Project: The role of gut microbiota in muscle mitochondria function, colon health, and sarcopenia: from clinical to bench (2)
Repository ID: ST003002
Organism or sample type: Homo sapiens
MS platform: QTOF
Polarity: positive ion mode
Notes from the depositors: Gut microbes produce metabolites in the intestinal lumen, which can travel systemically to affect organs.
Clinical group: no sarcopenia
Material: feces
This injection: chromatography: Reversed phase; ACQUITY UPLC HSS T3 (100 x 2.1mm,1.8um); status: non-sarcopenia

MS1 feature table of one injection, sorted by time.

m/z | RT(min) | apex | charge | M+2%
343.283 | 10.09 | 3.6e2 | - | -
657.502 | 10.09 | 3.5e2 | - | -
301.252 | 10.10 | 5.7e2 | - | -
219.211 | 10.10 | 4.2e2 | - | -
483.307 | 10.10 | 3.8e2 | - | -
529.349 | 10.10 | 2.4e2 | - | -
485.323 | 10.11 | 1.3e3 | 1 | -
471.307 | 10.11 | 3.3e2 | - | -
433.293 | 10.11 | 2.5e2 | - | -
382.237 | 10.12 | 5.8e2 | - | -
531.365 | 10.12 | 4.7e2 | - | -
384.254 | 10.13 | 9.4e2 | - | -
434.324 | 10.14 | 6.7e2 | - | -
412.341 | 10.14 | 5.9e2 | - | -
373.235 | 10.14 | 5.7e2 | - | -
623.310 | 10.14 | 4.1e2 | - | -
473.344 | 10.14 | 9.3e2 | 1 | -
445.331 | 10.14 | 7.5e2 | - | -
688.520 | 10.14 | 2.6e2 | - | -
439.302 | 10.15 | 6.5e2 | - | -
446.331 | 10.15 | 4.1e2 | - | -
305.245 | 10.15 | 3.9e2 | - | -
295.263 | 10.15 | 3.3e2 | - | -
614.446 | 10.16 | 4.4e2 | - | -
427.357 | 10.18 | 4.7e2 | - | -
283.263 | 10.18 | 4.4e2 | - | -
239.149 | 10.18 | 3.3e2 | - | -
195.123 | 10.18 | 3.3e2 | - | -
351.250 | 10.19 | 8.8e2 | - | -
570.420 | 10.19 | 4.7e2 | - | -
229.140 | 10.19 | 3.0e2 | - | -
408.376 | 10.19 | 2.9e2 | - | -
205.143 | 10.19 | 5.3e2 | - | -
441.372 | 10.19 | 5.0e2 | - | -
341.266 | 10.19 | 3.0e2 | - | -
279.232 | 10.19 | 2.8e2 | - | -
107.967 | 10.20 | 5.0e2 | - | -
163.133 | 10.20 | 3.6e2 | - | -
104.993 | 10.20 | 3.6e2 | - | -
87.044 | 10.21 | 9.9e2 | - | -
385.292 | 10.21 | 8.1e2 | - | -
380.337 | 10.21 | 8.0e2 | - | -
570.455 | 10.21 | 3.3e2 | - | -
336.311 | 10.21 | 3.0e2 | - | -
297.242 | 10.22 | 3.0e2 | - | -
311.257 | 10.22 | 2.8e2 | - | -
618.427 | 10.23 | 4.3e2 | - | -
329.268 | 10.23 | 3.1e2 | - | -
264.232 | 10.24 | 9.5e2 | - | -
461.362 | 10.24 | 4.8e2 | - | -
401.268 | 10.24 | 3.5e2 | - | -
158.964 | 10.24 | 3.1e2 | - | -
574.319 | 10.25 | 1.1e3 | 1 | -
443.350 | 10.25 | 5.2e2 | - | -
505.350 | 10.25 | 3.6e2 | - | -
557.292 | 10.26 | 4.4e2 | - | -
579.274 | 10.27 | 9.6e2 | 1 | -
645.292 | 10.28 | 1.2e3 | - | -
623.310 | 10.28 | 8.3e2 | - | -
293.247 | 10.28 | 6.6e2 | - | -
347.312 | 10.28 | 2.8e2 | - | -
305.283 | 10.29 | 8.3e2 | - | -
420.310 | 10.29 | 6.1e2 | - | -
421.299 | 10.29 | 5.6e2 | - | -
287.274 | 10.29 | 4.1e2 | - | -
613.443 | 10.29 | 3.5e2 | - | -
423.308 | 10.29 | 2.6e2 | - | -
503.333 | 10.30 | 4.7e2 | - | -
526.430 | 10.30 | 3.3e2 | - | -
81.070 | 10.31 | 3.9e2 | - | -
283.263 | 10.32 | 3.7e2 | - | -
94.041 | 10.34 | 3.9e2 | - | -
280.263 | 10.34 | 9.5e2 | - | -
469.329 | 10.34 | 3.1e2 | - | -
277.253 | 10.35 | 1.2e3 | - | -
377.266 | 10.35 | 8.1e2 | - | -
436.342 | 10.35 | 4.5e2 | - | -
482.404 | 10.35 | 3.5e2 | - | -
336.322 | 10.36 | 3.6e2 | - | -
163.133 | 10.36 | 3.2e2 | - | -
463.302 | 10.37 | 8.1e2 | - | -
385.291 | 10.37 | 3.8e2 | - | -
452.243 | 10.38 | 4.1e2 | - | -
600.416 | 10.38 | 4.1e2 | - | -
404.291 | 10.39 | 1.0e3 | - | -
300.290 | 10.39 | 9.0e2 | - | -
578.420 | 10.39 | 4.2e2 | - | -
416.337 | 10.39 | 3.8e2 | - | -
459.347 | 10.39 | 3.2e2 | - | -
433.331 | 10.39 | 3.0e2 | - | -
381.300 | 10.39 | 2.6e2 | - | -
458.347 | 10.39 | 5.6e2 | - | -
426.274 | 10.39 | 4.4e2 | - | -
403.283 | 10.40 | 6.9e2 | - | -
130.159 | 10.40 | 4.0e2 | - | -
531.366 | 10.43 | 5.2e2 | - | -
427.357 | 10.43 | 4.8e2 | - | -
467.349 | 10.44 | 8.2e2 | - | -
614.446 | 10.44 | 3.2e2 | - | -
513.355 | 10.44 | 2.9e2 | - | -
